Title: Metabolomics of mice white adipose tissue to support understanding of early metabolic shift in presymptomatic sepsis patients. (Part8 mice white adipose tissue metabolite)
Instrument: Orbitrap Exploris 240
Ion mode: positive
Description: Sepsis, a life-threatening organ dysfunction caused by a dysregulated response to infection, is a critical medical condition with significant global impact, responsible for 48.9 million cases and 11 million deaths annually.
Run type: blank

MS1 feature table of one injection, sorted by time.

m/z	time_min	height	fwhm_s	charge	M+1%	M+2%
187.133	6.88	1.5e5	4	-	-	-
364.226	6.88	1.4e5	3	-	-	-
210.089	6.88	1.1e5	4	-	-	-
255.121	6.88	7.9e4	11	-	-	-
242.115	6.88	7.5e4	3	-	-	-
119.086	6.88	6.3e4	8	-	-	-
67.054	6.88	5.8e4	8	-	-	-
143.070	6.88	5.6e4	27	-	-	-
212.165	6.88	4.2e4	7	-	-	-
781.211	6.89	2.1e5	3	-	-	-
372.259	6.89	1.6e5	5	-	-	-
258.134	6.89	1.5e5	3	-	-	-
781.102	6.89	1.1e5	3	3	140	-
287.149	6.89	9.3e4	31	-	-	-
703.393	6.89	7.2e4	3	-	-	-
95.085	6.90	4.4e5	5	-	-	-
878.737	6.90	1.2e5	3	-	-	-
781.545	6.90	1.1e5	4	-	-	-
134.959	6.90	5.6e4	42	-	-	-
228.232	6.90	5.0e4	173	-	-	-
140.107	6.91	4.0e5	3	-	-	-
283.105	6.91	2.2e5	3	-	-	-
112.112	6.91	1.6e5	3	-	-	-
386.239	6.91	1.5e5	3	-	-	-
237.170	6.91	1.2e5	9	-	-	-
163.039	6.91	5.2e4	17	-	-	-
269.248	6.91	5.0e4	89	-	-	-
209.154	6.91	4.8e4	9	-	-	-
348.722	6.92	4.2e5	3	-	-	-
173.081	6.92	1.9e5	3	-	-	-
234.134	6.92	1.4e5	3	-	-	-
239.089	6.92	8.3e4	4	-	-	-
490.322	6.92	6.0e4	5	-	-	-
83.049	6.92	4.1e4	31	-	-	-
299.149	6.93	6.8e4	4	-	-	-
111.044	6.93	5.5e4	11	-	-	-
127.112	6.93	5.5e4	11	-	-	-
689.711	6.94	3.6e5	3	3	136	-
258.170	6.94	1.6e5	3	-	-	-
201.112	6.94	1.2e5	7	-	-	-
181.086	6.94	5.3e4	13	-	-	-
227.175	6.95	4.2e5	3	-	-	-
294.179	6.95	4.1e5	3	-	-	-
370.736	6.95	3.3e5	3	-	-	-
272.197	6.95	2.7e5	3	-	-	-
740.464	6.95	2.5e5	3	-	-	-
298.163	6.95	2.1e5	3	-	-	-
87.044	6.95	1.4e5	24	-	-	-
416.285	6.95	1.4e5	5	-	-	-
861.060	6.95	8.5e4	3	-	-	-
115.075	6.96	3.3e5	4	-	-	-
182.190	6.96	3.0e5	3	-	-	-
933.169	6.96	1.8e5	5	-	-	-
860.861	6.96	1.1e5	3	-	-	-
177.112	6.96	9.5e4	3	-	-	-
199.096	6.96	8.3e4	17	-	-	-
243.122	6.96	7.6e4	15	-	-	-
223.094	6.96	6.8e4	25	-	-	-
198.149	6.96	5.8e4	20	-	-	-
216.100	6.96	5.4e4	7	-	-	-
181.987	6.96	4.1e4	6	-	-	-
933.406	6.98	4.5e5	3	1	21	-
933.289	6.98	4.2e5	3	-	-	-
933.524	6.98	3.8e5	3	1	30	-
453.344	6.98	3.8e5	3	1	24	-
933.348	6.98	3.4e5	3	-	-	-
933.228	6.98	2.9e5	5	-	-	-
933.701	6.98	2.8e5	3	1	39	-
933.584	6.98	2.3e5	3	1	53	-
933.641	6.98	2.1e5	5	-	-	-
933.818	6.98	1.7e5	3	-	-	-
430.265	6.98	1.5e5	3	-	-	-
933.762	6.98	1.4e5	2	1	85	-
936.463	6.98	1.3e5	3	-	-	-
936.754	6.98	1.3e5	5	-	-	-
936.814	6.98	1.3e5	3	-	-	-
881.606	6.98	1.1e5	5	-	-	-
213.146	6.98	9.9e4	3	-	-	-
151.075	6.98	8.8e4	9	-	-	-
248.900	6.98	6.7e4	92	-	-	-
180.102	6.98	6.3e4	16	-	-	-
946.508	6.98	6.1e4	3	-	-	-
454.767	6.98	5.9e4	24	-	-	-
166.086	6.98	5.8e4	24	-	-	-
288.922	6.98	5.0e4	22	-	-	-
392.749	6.99	2.0e5	3	-	-	-
933.110	6.99	1.2e5	4	-	-	-
936.578	6.99	1.1e5	4	-	-	-
936.518	6.99	8.6e4	5	-	-	-
283.263	6.99	8.3e4	172	-	-	-
333.300	6.99	7.9e4	184	-	-	-
242.223	7.00	2.2e5	2	-	-	-
342.189	7.00	2.0e5	3	-	-	-
281.196	7.00	1.2e5	6	-	-	-
936.637	7.00	9.8e4	3	-	-	-
886.870	7.00	9.2e4	3	-	-	-
123.092	7.00	7.0e4	68	-	-	-
277.128	7.01	3.9e5	2	-	-	-
252.207	7.01	3.3e5	3	-	-	-
299.110	7.01	2.7e5	3	-	-	-
426.212	7.01	2.4e5	3	-	-	-
240.121	7.01	1.7e5	3	-	-	-
157.086	7.01	1.1e5	9	-	-	-
86.096	7.01	1.0e5	103	-	-	-
155.070	7.01	8.2e4	11	-	-	-
887.269	7.01	8.2e4	3	-	-	-
843.447	7.01	6.3e4	4	-	-	-
203.128	7.01	5.2e4	4	-	-	-
168.102	7.01	4.4e4	7	-	-	-
227.212	7.02	3.4e5	3	-	-	-
195.099	7.02	2.9e5	3	-	-	-
294.215	7.02	2.6e5	3	-	-	-
72.081	7.02	1.4e5	61	-	-	-
197.078	7.02	1.2e5	3	-	-	-
117.070	7.02	1.2e5	3	-	-	-
72.044	7.02	1.0e5	85	-	-	-
175.096	7.02	9.8e4	5	-	-	-
189.112	7.02	7.8e4	4	-	-	-
448.290	7.02	4.8e4	3	-	-	-
756.449	7.03	3.1e5	3	-	-	-
209.041	7.03	2.0e5	3	-	-	-
116.107	7.03	1.9e5	5	-	-	-
103.050	7.03	5.4e4	4	-	-	-
212.176	7.04	3.4e5	4	-	-	-
266.223	7.04	2.6e5	3	-	-	-
143.118	7.04	1.0e5	3	-	-	-
249.170	7.04	9.7e4	5	-	-	-
253.142	7.04	7.9e4	11	-	-	-
251.126	7.04	5.4e4	5	-	-	-
83.049	7.04	4.8e4	5	-	-	-
159.113	7.04	3.8e4	5	-	-	-
158.118	7.05	2.1e5	5	-	-	-
213.110	7.05	1.6e5	4	-	-	-
325.222	7.05	9.4e4	5	-	-	-
271.115	7.05	9.0e4	7	-	-	-
181.084	7.05	8.7e4	5	-	-	-
231.159	7.05	8.6e4	7	-	-	-
342.249	7.05	8.0e4	5	-	-	-
141.091	7.06	2.2e5	7	-	-	-
843.791	7.06	8.9e4	3	-	-	-
221.138	7.06	8.4e4	3	-	-	-
294.118	7.06	7.5e4	3	-	-	-
190.077	7.06	6.7e4	47	-	-	-
723.393	7.06	5.0e4	3	-	-	-
453.344	7.07	3.8e5	3	-	-	-
339.228	7.07	1.7e5	3	-	-	-
123.080	7.07	1.7e5	41	-	-	-
836.971	7.07	1.5e5	3	-	-	-
195.110	7.07	7.7e4	3	-	-	-
444.807	7.07	6.0e4	49	-	-	-
230.183	7.07	5.2e4	3	-	-	-
163.112	7.07	5.0e4	5	-	-	-
163.075	7.07	4.6e4	6	-	-	-
769.334	7.09	1.1e5	3	-	-	-
769.152	7.09	1.0e5	5	-	-	-
168.919	7.09	6.0e4	40	-	-	-
218.139	7.09	5.9e4	3	-	-	-
209.154	7.09	4.8e4	9	-	-	-
793.454	7.10	2.0e5	2	-	-	-
769.242	7.10	1.3e5	3	-	-	-
827.948	7.10	9.7e4	3	-	-	-
246.862	7.10	5.9e4	19	-	-	-
279.102	7.10	4.6e4	6	-	-	-
245.138	7.11	2.9e5	3	-	-	-
285.131	7.11	1.7e5	3	-	-	-
207.099	7.11	1.4e5	3	-	-	-
121.101	7.11	7.5e4	27	-	-	-
343.136	7.12	2.1e5	3	-	-	-
311.110	7.12	1.5e5	2	-	-	-
846.068	7.12	1.3e5	4	-	-	-
130.963	7.12	1.2e5	108	-	-	-
229.107	7.12	1.2e5	5	-	-	-
131.961	7.12	7.6e4	134	-	-	-
89.071	7.12	7.4e4	95	-	-	-
306.155	7.13	2.7e5	3	-	-	-
184.133	7.13	2.1e5	5	-	-	-
386.275	7.13	1.1e5	5	-	-	-
301.162	7.14	3.2e5	3	-	-	-
269.136	7.14	2.8e5	4	-	-	-
846.464	7.14	2.8e5	3	-	-	-
277.141	7.14	2.6e5	3	-	-	-
128.107	7.14	2.1e5	4	-	-	-
90.091	7.14	1.0e5	47	-	-	-
175.090	7.14	7.8e4	65	-	-	-
241.141	7.15	4.4e5	3	-	-	-
186.149	7.15	2.3e5	4	-	-	-
119.085	7.15	1.3e5	7	-	-	-
246.170	7.15	1.2e5	4	-	-	-
267.925	7.15	7.6e4	23	-	-	-
129.052	7.15	7.0e4	24	-	-	-
308.936	7.15	6.8e4	21	-	-	-
168.138	7.16	2.1e5	5	-	-	-
111.092	7.16	1.9e5	63	-	-	-
208.131	7.16	1.1e5	4	-	-	-
460.780	7.16	7.0e4	49	-	-	-
107.085	7.17	4.1e5	6	-	-	-
169.122	7.17	3.5e5	7	-	-	-
191.104	7.17	2.5e5	4	-	-	-
163.075	7.17	2.1e5	4	-	-	-
81.070	7.17	1.9e5	12	-	-	-
